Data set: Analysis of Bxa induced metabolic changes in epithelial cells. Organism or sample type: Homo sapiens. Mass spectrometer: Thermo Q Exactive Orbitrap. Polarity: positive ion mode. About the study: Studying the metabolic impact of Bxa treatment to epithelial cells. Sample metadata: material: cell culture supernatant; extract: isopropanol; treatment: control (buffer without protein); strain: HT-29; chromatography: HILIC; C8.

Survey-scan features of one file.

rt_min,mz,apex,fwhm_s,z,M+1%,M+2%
0.19,202.078,6.7e4,25,-,-,-
0.45,710.519,1.1e5,1,-,-,-
0.45,288.290,1.0e5,2,1,14,-
0.45,560.471,6.2e4,1,1,34,-
0.45,80.948,4.4e4,3,-,-,-
0.45,316.321,4.1e4,41,-,-,-
0.45,203.053,4.0e4,1,-,-,-
0.45,214.228,3.3e4,3,-,-,-
0.45,356.280,3.3e4,2,1,29,-
0.45,576.466,2.8e4,1,-,-,-
0.45,681.484,2.5e4,1,-,-,-
0.46,273.254,5.8e4,4,1,21,-
0.46,444.309,3.2e4,7,1,22,-
0.46,334.223,3.0e4,3,-,-,-
0.46,318.228,2.4e4,6,-,-,-
0.46,368.244,2.2e4,17,-,-,-
0.46,316.212,2.1e4,8,-,-,-
0.46,346.223,2.1e4,40,-,-,-
0.46,290.196,2.0e4,3,-,-,-
0.46,554.463,2.0e4,2,-,-,-
0.47,569.434,2.7e4,2,-,-,-
0.47,216.923,8.2e4,3,-,-,-
0.47,158.964,4.2e4,4,-,-,-
0.47,218.920,2.7e4,3,-,-,-
0.47,324.077,2.3e4,7,-,-,-
0.48,226.952,1.3e5,3,-,-,-
0.48,144.982,5.0e4,29,-,-,-
0.48,90.977,3.9e4,3,-,-,-
0.48,371.316,5.6e4,41,1,22,-
0.48,86.096,4.9e4,29,-,-,-
0.48,146.980,2.2e4,28,-,-,-
0.49,186.149,6.7e4,14,-,-,-
0.49,243.942,3.6e4,5,-,-,-
0.49,172.133,2.8e4,11,-,-,-
0.49,266.173,2.0e4,11,-,-,-
0.49,135.003,2.0e4,4,-,-,-
0.49,250.178,1.1e5,9,1,14,-
0.51,118.086,5.1e4,23,-,-,-
0.51,132.102,1.0e5,4,-,-,-
0.51,128.071,3.7e4,41,-,-,-
0.51,144.102,3.6e4,32,-,-,-
0.52,163.133,1.7e5,2,-,-,-
0.52,107.967,5.4e4,19,-,-,-
0.54,132.102,1.0e5,3,-,-,-
0.59,163.133,1.7e5,3,-,-,-
0.59,166.086,3.9e4,41,-,-,-
0.60,130.086,2.9e4,61,-,-,-
0.67,158.027,8.5e4,9,-,-,-
0.69,163.133,1.5e5,4,-,-,-
0.69,201.233,8.2e4,9,-,-,-
0.74,174.128,2.6e4,60,-,-,-
0.76,100.076,7.2e4,50,-,-,-
0.77,482.406,1.3e5,64,-,-,-
0.78,163.133,1.4e5,3,-,-,-
0.78,647.459,1.9e4,25,-,-,-
0.79,132.102,9.3e4,9,-,-,-
0.79,483.409,4.0e4,39,-,-,-
0.80,124.087,6.1e4,21,-,-,-
0.80,540.447,4.8e4,62,-,-,-
0.82,81.045,2.5e4,60,-,-,-
0.83,496.421,5.1e4,40,1,31,-
0.84,171.149,8.6e4,2,-,-,-
0.86,163.133,1.3e5,5,-,-,-
0.87,203.081,1.4e5,38,-,-,-
0.87,200.972,3.4e4,23,-,-,-
0.88,171.149,9.4e4,39,-,-,-
0.89,132.102,8.8e4,33,-,-,-
0.90,615.222,2.1e4,4,1,28,-
0.91,163.133,1.3e5,6,-,-,-
0.91,294.952,1.1e5,25,-,-,-
0.91,118.086,3.8e4,38,-,-,-
0.91,389.363,3.6e4,6,-,-,-
0.91,514.378,3.5e4,5,1,32,-
0.91,593.241,2.0e4,5,1,30,-
0.91,362.218,1.9e4,60,-,-,-
0.92,371.352,1.1e5,5,1,25,-
0.92,388.379,5.1e4,5,-,-,-
0.92,393.334,6.6e4,5,1,24,-
0.92,406.389,2.1e4,6,-,-,-
0.92,500.362,1.9e4,5,-,-,-
0.93,566.303,7.7e4,5,1,23,9
0.93,491.302,4.7e4,4,1,26,-
0.93,458.315,2.0e4,6,-,-,-
0.94,269.035,7.0e4,7,-,-,-
0.95,473.958,5.4e4,6,-,-,-
0.95,262.960,3.3e4,5,-,-,-
0.95,90.055,2.1e4,61,-,-,-
0.95,522.951,1.9e4,6,-,-,-
0.95,218.970,2.0e4,4,-,-,-
0.96,223.977,3.2e4,7,-,-,-
0.96,268.015,4.2e4,8,-,-,-
0.96,266.983,2.2e4,6,-,-,-
0.98,337.053,1.7e5,7,1,21,6
0.98,232.986,2.5e4,4,-,-,-
1.00,376.143,4.8e4,6,1,16,-
1.03,453.081,2.7e4,4,1,27,-
1.03,277.144,2.2e4,8,-,-,-
1.03,357.070,4.8e4,6,-,-,-
1.04,357.060,1.2e5,6,1,18,-
1.04,491.292,5.1e4,9,1,39,-
1.04,318.191,2.3e4,40,-,-,-
1.04,495.992,4.5e4,7,1,29,-
1.04,369.079,3.7e4,6,1,28,-
1.04,289.049,3.2e4,7,-,-,-
1.04,266.033,2.3e4,6,-,-,-
1.06,377.046,4.7e4,7,1,20,-
1.06,584.474,3.2e4,63,-,-,-
1.09,350.327,2.2e4,6,1,32,-
1.10,417.038,5.1e4,10,-,-,-
1.10,416.268,2.0e4,6,-,-,-
1.10,336.311,3.7e4,5,1,17,-
1.11,473.958,4.2e4,6,-,-,-
1.12,519.016,2.3e4,7,-,-,-
1.14,223.977,2.0e5,6,-,-,-
1.14,487.974,1.1e5,4,-,-,-
1.14,266.001,7.4e4,6,1,7,-
1.14,255.019,2.2e4,5,-,-,-
1.15,267.019,1.7e5,6,-,-,-
1.15,242.000,2.5e4,6,-,-,-
1.15,308.046,2.0e4,5,-,-,-
1.15,286.062,9.5e4,6,-,-,-
1.15,237.993,9.4e4,6,-,-,-
1.15,282.030,1.9e4,6,-,-,-
1.15,367.952,1.9e4,5,-,-,-
1.16,349.865,2.7e4,5,-,-,-
1.16,262.986,2.6e4,6,-,-,-
1.16,347.867,2.5e4,6,-,-,-
1.16,213.993,2.0e4,6,-,-,-
1.16,286.986,4.0e4,6,-,-,-
1.18,394.353,4.3e4,60,-,-,-
1.18,474.310,2.0e4,6,-,-,-
1.20,460.294,2.7e4,6,-,-,-
1.21,279.019,4.8e4,8,-,-,-
1.22,380.337,3.5e4,12,-,-,-
1.23,203.081,1.2e5,8,-,-,-
1.23,244.191,5.0e4,44,-,-,-
1.23,644.495,2.8e4,62,-,-,-
1.23,658.510,3.8e4,21,-,-,-
1.23,371.163,2.3e4,6,1,24,-
1.23,408.369,2.2e4,13,1,30,-
1.25,600.469,3.8e4,61,1,36,-
1.25,576.535,2.9e4,7,1,35,-
1.25,526.432,1.1e5,69,-,-,-
1.25,614.484,5.7e4,22,1,35,-
1.25,548.504,2.1e4,7,1,45,-
1.26,116.071,4.6e4,62,-,-,-
1.26,195.088,4.0e4,61,-,-,-
1.26,158.154,2.2e4,58,-,-,-
1.27,438.379,1.1e5,61,-,-,-
1.27,124.087,7.2e4,26,-,-,-
1.27,127.039,3.8e4,6,-,-,-
1.27,527.435,3.6e4,62,-,-,-
1.27,239.149,3.4e4,59,-,-,-
1.27,169.086,2.1e4,51,-,-,-
1.27,452.395,4.2e4,17,-,-,-
1.27,357.147,2.5e4,9,-,-,-
1.29,203.081,1.3e5,6,-,-,-
1.29,424.364,7.5e4,16,1,25,-
1.29,504.320,2.8e4,4,1,25,-
1.29,439.383,2.8e4,20,-,-,-
1.30,209.154,2.5e4,53,-,-,-
1.31,100.076,6.9e4,8,-,-,-
1.31,226.180,5.5e4,38,1,17,-
1.31,263.184,5.1e4,55,-,-,-
1.31,166.097,3.4e4,48,-,-,-
1.31,571.461,2.5e4,22,-,-,-
1.32,337.053,2.2e4,4,-,-,-
1.32,628.500,2.1e4,19,-,-,-
1.32,344.228,2.0e4,21,-,-,-
1.33,300.202,2.0e4,63,-,-,-
1.34,223.988,7.0e4,27,1,9,-
1.34,250.960,2.4e4,9,-,-,-
1.34,702.537,2.3e4,20,1,43,-
1.35,556.442,5.3e4,65,-,-,-
1.35,250.178,2.7e4,7,-,-,-
1.35,570.458,8.4e4,63,-,-,-
1.35,229.199,3.6e4,52,-,-,-
1.35,92.037,3.4e4,67,-,-,-
1.35,114.091,3.4e4,60,-,-,-
1.36,195.123,4.0e4,62,-,-,-
1.37,399.123,2.1e4,2,-,-,-
1.37,235.133,3.8e4,61,-,-,-
1.37,557.446,1.9e4,20,-,-,-
1.38,203.081,1.3e5,4,-,-,-
1.38,132.102,7.1e4,25,-,-,-
1.41,400.254,2.9e4,44,-,-,-
1.41,794.724,5.4e4,4,1,54,-
1.41,796.739,4.0e4,4,1,54,20
1.41,768.708,2.5e4,3,1,50,-
1.41,780.708,2.3e4,4,1,53,-
1.42,792.708,2.9e4,3,1,48,-
1.42,766.693,2.0e4,3,1,55,-
1.42,203.081,1.2e5,4,1,6,-
1.42,782.724,2.0e4,4,1,60,-
1.43,690.619,1.9e5,3,1,51,9
1.43,714.619,1.1e5,3,1,44,-
1.43,666.619,5.7e4,4,1,52,-
1.43,688.603,4.0e4,3,1,55,-
1.43,383.331,3.0e4,4,1,32,-
1.43,668.634,2.2e4,3,1,53,-
